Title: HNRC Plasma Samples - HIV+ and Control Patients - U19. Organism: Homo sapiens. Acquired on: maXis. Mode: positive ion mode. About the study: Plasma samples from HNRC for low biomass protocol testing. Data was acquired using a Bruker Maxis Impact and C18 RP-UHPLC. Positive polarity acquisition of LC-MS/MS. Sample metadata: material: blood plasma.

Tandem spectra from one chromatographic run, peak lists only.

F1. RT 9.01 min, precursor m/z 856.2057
856.2083 100
355.0695 33
357.0667 31
356.0708 30
359.0321 19
301.0579 19
358.0666 17
300.0602 16
372.1049 15
361.0238 14
373.1006 13
299.0646 12
223.0627 11
225.0517 10
285.0089 10
430.0885 9
431.0959 8
287.0085 8
360.0323 8
167.0572 8
342.0153 7
371.0959 7

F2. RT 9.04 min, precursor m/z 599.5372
599.5364 100
597.5166 28
124.0873 4
541.2911 3
597.3037 3
197.0804 3
181.0850 2
115.0605 2

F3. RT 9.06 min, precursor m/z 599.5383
599.5402 100
597.5182 30
597.4705 6
596.5046 4
181.0858 3
583.1701 3
596.3831 2

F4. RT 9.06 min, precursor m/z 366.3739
284.2967 100
366.3766 41
102.0899 23
285.2935 13
309.1658 12
265.1448 12
174.9920 11
193.0817 10
100.0736 10

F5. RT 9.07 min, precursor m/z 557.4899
557.4882 100
555.4685 25
555.4038 11
264.2691 7
554.4595 7
73.0460 5
144.9337 5
356.0743 5

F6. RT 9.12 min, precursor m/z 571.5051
571.5056 100
569.4913 18
164.9193 4
124.0860 1
555.4423 1
137.0572 1
516.4677 1
569.3635 1

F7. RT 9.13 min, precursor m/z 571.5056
571.5076 100
569.4908 22
164.9204 5
142.9334 1
149.1342 1
569.3969 1

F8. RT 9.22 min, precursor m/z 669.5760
669.5751 100
667.5600 25
667.4384 9
124.0873 7
333.1848 5
221.1158 5
629.3731 5

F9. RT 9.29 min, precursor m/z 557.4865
557.4900 100
555.4712 32
555.4022 12
250.1835 6
501.4651 5
555.2985 5
95.0884 5
142.9412 5

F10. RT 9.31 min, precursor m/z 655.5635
655.5593 100
653.5457 24
460.2946 13
653.4577 10
539.7615 9
209.0817 6
653.4077 5
599.5145 5
111.1170 5

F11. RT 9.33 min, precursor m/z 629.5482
629.5485 100
627.5353 60
355.0696 18
541.5319 13
223.0668 11
571.5057 11
299.0562 10
285.0076 9
626.5612 8
371.1035 7
611.5430 7
626.5029 7
80.9472 7
627.3372 6
357.0716 6
356.0728 6
627.9225 6
343.2349 6
328.1780 6
266.9997 6
359.0209 6
300.0629 5

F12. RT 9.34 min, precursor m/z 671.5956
671.5916 100
669.5729 77
668.5779 12
669.4725 11
123.0410 10
668.5295 8
181.0809 7
611.5470 6
613.5258 5
669.9506 5

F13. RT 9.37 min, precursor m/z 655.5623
655.5617 100
653.5503 32
460.2957 17
445.2794 8
595.5004 8
461.2952 6
599.5342 6
124.0858 5
653.4398 5
137.0571 5

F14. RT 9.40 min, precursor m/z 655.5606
655.5632 100
653.5482 64
595.5042 13
460.2940 13
596.5081 7
652.5374 7
461.3033 7
653.3884 6
653.4734 6
209.1119 5

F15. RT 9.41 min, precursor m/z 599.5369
599.5400 100
597.5219 33
596.5070 5
541.4545 5
123.0419 5
209.0764 5
223.0918 4
597.4321 4
271.1140 4
164.9168 4
475.3741 4

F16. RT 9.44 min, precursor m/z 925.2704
355.0700 100
371.1007 47
359.0295 31
356.0710 28
429.0881 28
299.0627 28
357.0680 19
223.0614 16
445.1187 15
372.1022 14
285.0098 12
281.0514 12
430.0904 11
341.0196 10
431.0866 10
297.0834 8
361.0279 8
373.0921 8
300.0618 6
360.0250 6
503.1060 6
446.1247 6

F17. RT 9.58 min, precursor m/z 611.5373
611.5403 100
237.1118 17
609.4100 12
609.5230 10
123.0393 8
609.3339 7
221.1162 5
223.0991 5
355.0696 4
151.1479 4

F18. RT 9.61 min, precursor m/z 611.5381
611.5396 100
355.0659 26
609.5205 25
609.4844 20
239.0957 19
356.0713 15
609.4107 15
299.0639 13
609.3493 13
221.0875 12
209.0802 9
285.0101 8
608.4183 8
80.9489 8
281.0525 7
373.0780 7
609.7399 6
123.0411 6
164.9241 6
401.9915 6
419.9969 5
357.0655 5

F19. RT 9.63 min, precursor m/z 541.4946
541.4936 100
181.0836 8
539.3139 8
539.4373 7
123.0427 6
539.4804 6
223.0987 6
538.4866 5

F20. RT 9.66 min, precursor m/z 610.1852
355.0706 100
356.0719 45
285.0095 40
239.0948 36
221.0825 25
299.0601 22
149.0440 19
167.0548 18
357.0674 18
418.9945 17
301.0591 13
415.0365 13
267.0016 12
281.0536 12
147.0660 11
286.0125 11
400.9846 10
300.0608 10
240.0945 7
344.9736 7
358.0636 6
419.9943 6

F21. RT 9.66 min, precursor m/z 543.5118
543.5082 100
541.4953 66
281.0964 6
237.1077 5
97.0642 5

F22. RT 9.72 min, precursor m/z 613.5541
613.5529 100
611.5388 33
355.0709 7
221.0842 3
356.0674 3
239.0946 3
299.0600 3
285.0102 3
611.4228 2
358.0662 2
357.0744 2
240.0974 2
418.9965 2
281.0521 1
167.0535 1
402.9822 1
286.0086 1
401.9846 1
80.9487 1
168.0553 1
610.5359 1
611.9463 1

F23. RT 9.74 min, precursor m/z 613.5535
613.5527 100
611.5380 18
355.0672 4
239.0923 3
285.0100 2
611.4159 1
356.0719 1
267.0010 1
299.0612 1
237.1093 1
167.0561 1
221.0841 1
357.0685 1
151.1488 1
326.9742 1
149.0436 1
242.9377 1
300.0623 1
418.9915 1
216.9182 1
610.5266 1
611.3076 1

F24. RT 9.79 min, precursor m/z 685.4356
685.4362 100
683.5900 2

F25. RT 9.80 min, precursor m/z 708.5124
551.3283 100
607.3888 96
495.2659 76
663.4518 75
608.3947 41
552.3329 38
664.4560 35
496.2689 23
439.2032 14
665.4696 9
609.3952 8
553.3322 8
497.2724 7
440.2135 7
669.6093 3
705.4976 2
706.5004 2
706.5536 2
355.1754 2
441.2213 2
705.8298 2
383.1373 2

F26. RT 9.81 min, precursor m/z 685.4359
685.4357 100
683.5917 1

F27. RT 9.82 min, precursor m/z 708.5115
551.3284 100
607.3907 98
495.2662 88
663.4526 74
552.3321 36
608.3943 36
664.4587 33
496.2698 26
439.2024 14
665.4610 10
609.3934 9
440.2065 6
553.3284 6
497.2733 5
708.5071 3
383.1454 2
554.3345 2
663.3770 2
610.4010 1
80.9477 1
132.9847 1
552.4136 1

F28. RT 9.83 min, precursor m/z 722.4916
685.4357 100
686.4388 25
607.3917 11
551.3284 10
495.2650 8
663.4531 6
552.3314 4
608.3960 3
664.4562 2
496.2704 2
439.2026 2
703.4439 1
609.3916 1

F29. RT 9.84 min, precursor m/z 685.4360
685.4359 100

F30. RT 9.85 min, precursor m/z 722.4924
685.4360 100
686.4399 24
551.3295 11
607.3928 10
495.2666 9
663.4545 7
552.3322 4
608.3951 3
496.2705 3
664.4561 2
439.2050 1
703.4493 1

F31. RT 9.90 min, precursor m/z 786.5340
124.0873 100
551.3305 38
663.4568 30
495.2688 27
607.3932 25
122.0959 24
552.3369 15
664.4556 14
125.0888 11
608.3981 10
496.2741 6
784.1169 6
783.6485 6
783.1882 5
665.4650 4
784.6321 4
123.0418 3
784.5399 3
497.2667 3
123.0980 3
495.2058 3
121.0622 3

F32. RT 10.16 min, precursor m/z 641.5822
641.5840 100
639.5696 51
638.5529 20
162.0513 6
639.4318 6
639.4861 5
255.1218 4
639.3336 4
123.0422 4
281.1284 4

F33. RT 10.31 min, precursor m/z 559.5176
559.5152 100
557.5013 13
557.4335 7
158.9612 5
123.0430 5
80.9479 4
90.9788 4
132.9880 3
556.4227 3
173.0212 3
162.0507 3
221.1118 3
557.3470 2
251.1273 2
168.9858 2
82.9459 2
265.1748 2
161.0174 2
82.0032 2

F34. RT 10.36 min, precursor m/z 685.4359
685.4361 100
683.6304 15
682.6232 2
225.0418 1
359.0288 1
681.6189 1
355.0774 1
683.4860 1
216.9184 1
683.4330 1

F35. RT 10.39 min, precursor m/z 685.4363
685.4355 100
683.6290 19
682.6083 3
681.6115 1
639.6152 1
359.0288 1
90.9763 1
216.9245 1
217.0474 1
158.9643 1
226.9466 1
181.0860 1
360.0327 1
341.0273 1

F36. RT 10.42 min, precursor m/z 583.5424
583.5408 100
581.5199 18
581.2812 12
581.4460 8
580.4970 7
226.9510 7
237.1068 6
146.9989 6
580.4393 6
90.9779 5
184.9838 5
541.4321 5
137.0578 5
251.1344 5
205.0835 4
513.2198 4
279.1266 4
173.0194 4
158.9612 4
176.0672 4
580.6110 4
153.0608 4

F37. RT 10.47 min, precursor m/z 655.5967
655.5992 100
653.5812 53
226.9491 4
158.9635 2
653.4976 2
90.9760 2
189.0475 2
585.5529 2
132.9852 2
191.0268 2
156.9908 2
176.0320 2
237.1127 2
249.1086 1

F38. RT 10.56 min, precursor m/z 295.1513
90.9771 100
186.2209 81
237.1103 38
179.0676 33
295.1543 27
158.9637 25
156.9872 24
71.0886 18
216.0055 15
159.9667 15
221.1144 15
163.0720 14
80.9515 14
226.9521 13

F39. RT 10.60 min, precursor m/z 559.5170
559.5168 100
557.4471 15
557.4995 13
90.9774 8
216.9247 7
557.3885 7
162.0490 5
223.0940 5
158.9632 4
123.0406 4
284.9535 4
175.0339 3
226.9469 3
355.1933 3

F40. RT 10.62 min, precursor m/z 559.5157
559.5169 100
158.9637 16
557.4846 13
216.9203 11
226.9512 7
181.0842 5
176.0668 5
252.9652 5
90.9767 4
162.9981 4
132.9848 4
391.2151 4

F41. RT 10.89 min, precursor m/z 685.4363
685.4365 100
683.6279 9
682.6147 2
158.9625 2
175.0305 2
132.9887 2
683.4505 1
226.9545 1
191.0321 1
316.0019 1
123.0409 1
223.0974 1

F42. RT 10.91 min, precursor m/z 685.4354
685.4360 100
683.6320 8
682.6146 4
683.4237 2
148.9827 1
683.5312 1
156.9864 1
218.9188 1
226.9523 1
682.5444 1
395.2102 1
176.0634 1
151.0000 1

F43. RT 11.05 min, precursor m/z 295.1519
90.9767 100
186.2209 59
158.9643 50
179.0669 20
237.1096 19
295.1532 16
293.1705 14
162.0501 12
115.9610 11
226.9509 11
235.1306 11
111.0794 8

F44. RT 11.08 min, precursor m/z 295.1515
90.9764 100
186.2214 99
179.0686 42
172.0859 25
184.2047 21
293.1787 18
221.1196 14
205.0887 13
237.1117 13

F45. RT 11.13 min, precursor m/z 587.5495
587.5485 100
585.4509 6
585.5363 4
176.0661 3
158.9644 3
317.2074 2
181.0869 2
226.9530 2
197.0739 2
584.4727 2
163.0012 2
217.0800 1
518.9824 1
191.0234 1
245.1146 1
267.1273 1
448.9721 1

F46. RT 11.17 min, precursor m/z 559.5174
559.5195 100
158.9664 11
175.0351 10
161.0180 10
132.9880 9
123.0406 7
216.9188 7
135.0076 7
557.3552 7
90.9765 7
226.9534 6
162.0546 6
557.4831 6
237.1138 6
557.4321 5

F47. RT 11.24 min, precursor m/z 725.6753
685.4357 100
725.6758 44
686.4377 40
723.6586 14
226.9519 7
687.4446 6
156.9877 4
722.6464 4
158.9631 3
703.4547 3
495.2654 2
552.3239 2
162.0488 2
279.1232 2
209.0759 2
218.9222 2
607.3893 2

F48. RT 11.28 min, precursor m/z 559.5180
559.5162 100
557.4819 16
226.9508 14
158.9638 12
557.4294 11
181.0810 9
190.0496 7
237.1161 7
556.4717 6
123.0415 6
556.5096 6
358.9547 6
156.9855 5
287.0223 5
175.0359 5
556.5849 5

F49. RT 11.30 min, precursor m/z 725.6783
685.4369 100
725.6801 60
686.4405 48
723.6638 22
687.4453 9
722.6531 8
226.9510 4
158.9664 4
688.4605 2
551.3311 2
325.1645 2
722.4903 2
723.3513 2

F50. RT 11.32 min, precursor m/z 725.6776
685.4380 100
725.6791 66
686.4377 49
723.6609 16
687.4460 10
722.6510 8
315.1889 4
685.2932 4
123.0442 3
226.9501 3
551.3254 3
587.5460 3
688.4558 3
90.9752 3
132.9908 2
723.4893 2
175.0334 2

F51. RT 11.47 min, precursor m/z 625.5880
622.0303 100
625.5930 49
623.0327 45
540.0063 18
624.0383 11
623.5754 10
477.9947 10
355.0656 8
475.9911 8
558.0173 8
541.0071 6
351.9588 5
197.0753 5
90.9782 5
393.9703 4
191.0265 4
413.9766 3
115.9629 3
356.0715 3
149.0181 3
250.9114 3
354.9639 3

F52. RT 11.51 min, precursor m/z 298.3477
298.3484 100
186.2214 36
158.1894 8
162.9980 8
162.0501 6
187.2258 6
90.9781 5
207.0973 4
162.0179 4
132.9888 4
158.9625 4

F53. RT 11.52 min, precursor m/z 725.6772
685.4365 100
725.6768 86
686.4432 44
723.6616 25
687.4424 9
722.6490 7
226.9527 7
176.0662 5
147.0035 4
722.6124 4
158.9659 4
723.5438 3
231.0589 3
156.9844 3
722.5134 3

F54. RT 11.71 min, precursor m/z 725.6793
685.4370 100
725.6776 64
686.4413 49
687.4373 18
723.6601 14
158.9637 7
722.6605 7
90.9790 6
175.0366 5
205.0432 5
134.0228 5
226.9510 4
723.3647 4
191.0294 4
287.1368 4
156.9865 4

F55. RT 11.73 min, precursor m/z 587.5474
587.5480 100
156.9885 8
226.9565 4
250.1111 4
132.9877 4
195.0975 4
315.1860 4
585.5191 4
585.4445 4
384.1436 4
162.9978 3
558.0230 3
315.0410 3
217.0843 3
215.0199 3
584.5223 3

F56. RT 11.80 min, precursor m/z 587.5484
587.5496 100
90.9773 10
237.1097 8
123.0434 7
585.4559 5
175.0323 5
315.1840 4
558.0268 4
585.5128 4
132.9876 4
162.9968 4
209.0726 3
417.9967 3
584.5228 3

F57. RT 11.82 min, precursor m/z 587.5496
587.5490 100
156.9913 9
90.9762 6
184.9779 6
585.5505 5
585.4912 5
80.9482 5
585.2971 5
315.1895 4
584.3101 4
118.9596 4

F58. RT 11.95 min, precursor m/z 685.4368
685.4370 100
683.6275 21
156.9864 4
683.4379 4
682.6038 4
158.9639 3
385.1856 2
309.1321 2
231.0631 2
327.0073 2

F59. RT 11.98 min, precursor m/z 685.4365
685.4366 100
683.6304 17
158.9647 4
226.9521 4
365.0131 3
162.9988 3
237.1085 3
682.6222 2
64.9796 2
176.0658 2

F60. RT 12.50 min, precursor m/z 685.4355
685.4372 100
683.6324 11
226.9496 3
123.0419 3
132.9901 3
156.9891 2
251.0966 2

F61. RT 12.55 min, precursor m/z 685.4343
685.4367 100
683.6313 15
158.9644 10
197.0770 6
132.9892 5
137.0564 5
123.0406 4
683.3311 4
103.0119 4
263.1287 3
644.9894 3
239.0838 3

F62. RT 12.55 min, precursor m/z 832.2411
355.0694 100
299.0618 40
356.0693 34
357.0714 26
281.0503 24
221.0844 23
359.0288 23
239.0944 22
415.0373 22
300.0631 18
429.0912 13
149.0463 12
285.0097 11
225.0418 11
503.1046 10
301.0583 10
167.0541 10
240.0984 9
360.0267 9
282.0502 9
416.0411 7
344.9781 7

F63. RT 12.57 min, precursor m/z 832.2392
355.0705 100
299.0609 40
239.0937 36
356.0702 35
415.0398 27
357.0670 25
221.0853 21
359.0306 19
429.0873 16
285.0094 13
167.0556 12
149.0456 11
281.0508 11
301.0583 11
360.0291 11
300.0651 10
240.0952 10
416.0362 9
147.0686 8
341.0187 8
417.0363 8
418.9994 6
